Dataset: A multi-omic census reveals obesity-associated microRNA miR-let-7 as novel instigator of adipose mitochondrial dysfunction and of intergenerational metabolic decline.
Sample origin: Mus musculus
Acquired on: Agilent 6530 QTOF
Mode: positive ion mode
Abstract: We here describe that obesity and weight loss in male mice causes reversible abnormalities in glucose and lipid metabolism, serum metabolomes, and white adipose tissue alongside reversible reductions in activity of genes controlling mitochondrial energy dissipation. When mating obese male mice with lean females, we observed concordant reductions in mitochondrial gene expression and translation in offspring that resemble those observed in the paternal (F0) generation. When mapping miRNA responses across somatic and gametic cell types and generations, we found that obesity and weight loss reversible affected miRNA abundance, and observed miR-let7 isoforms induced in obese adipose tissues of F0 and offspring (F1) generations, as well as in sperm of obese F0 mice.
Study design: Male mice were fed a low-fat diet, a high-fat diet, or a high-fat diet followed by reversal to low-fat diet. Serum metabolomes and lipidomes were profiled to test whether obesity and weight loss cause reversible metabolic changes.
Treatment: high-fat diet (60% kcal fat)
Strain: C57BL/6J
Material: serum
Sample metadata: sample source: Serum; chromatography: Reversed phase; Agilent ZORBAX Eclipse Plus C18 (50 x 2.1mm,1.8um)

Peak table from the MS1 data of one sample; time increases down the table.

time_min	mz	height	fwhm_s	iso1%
1.17	151.039	8.1e2	2	-
1.17	306.863	7.4e2	3	-
1.17	60.046	7.2e2	2	-
1.17	221.006	2.9e3	7	-
1.17	101.061	2.3e3	2	-
1.17	378.930	1.0e3	3	-
1.17	377.002	8.3e2	2	-
1.18	254.821	8.5e2	5	-
1.18	216.120	6.9e2	3	-
1.19	189.124	2.7e3	4	-
1.19	186.084	1.8e3	6	-
1.19	280.840	8.1e2	4	-
1.19	278.964	7.3e2	5	-
1.19	427.097	7.0e2	11	-
1.20	217.139	1.8e3	2	-
1.20	301.112	9.8e2	2	-
1.20	245.080	8.9e2	2	-
1.20	210.084	6.9e2	2	-
1.20	55.055	1.7e3	3	-
1.20	400.072	1.2e3	2	-
1.20	248.037	9.6e2	2	-
1.20	178.025	9.3e2	4	-
1.20	279.967	8.6e2	4	-
1.21	220.012	2.6e3	2	-
1.21	222.878	1.3e3	5	-
1.21	222.008	1.2e3	3	-
1.21	187.050	1.2e3	3	-
1.21	335.926	1.1e3	2	-
1.21	277.970	1.1e3	4	-
1.21	303.981	8.5e2	2	-
1.21	327.157	8.1e2	3	-
1.21	73.154	6.9e2	3	-
1.22	74.024	1.3e3	2	-
1.22	263.169	8.8e2	2	-
1.22	959.962	7.0e2	8	-
1.22	270.937	1.1e3	4	-
1.22	494.847	7.0e2	3	-
1.23	144.098	7.9e2	4	-
1.23	269.070	7.5e2	2	-
1.23	245.079	1.1e3	3	-
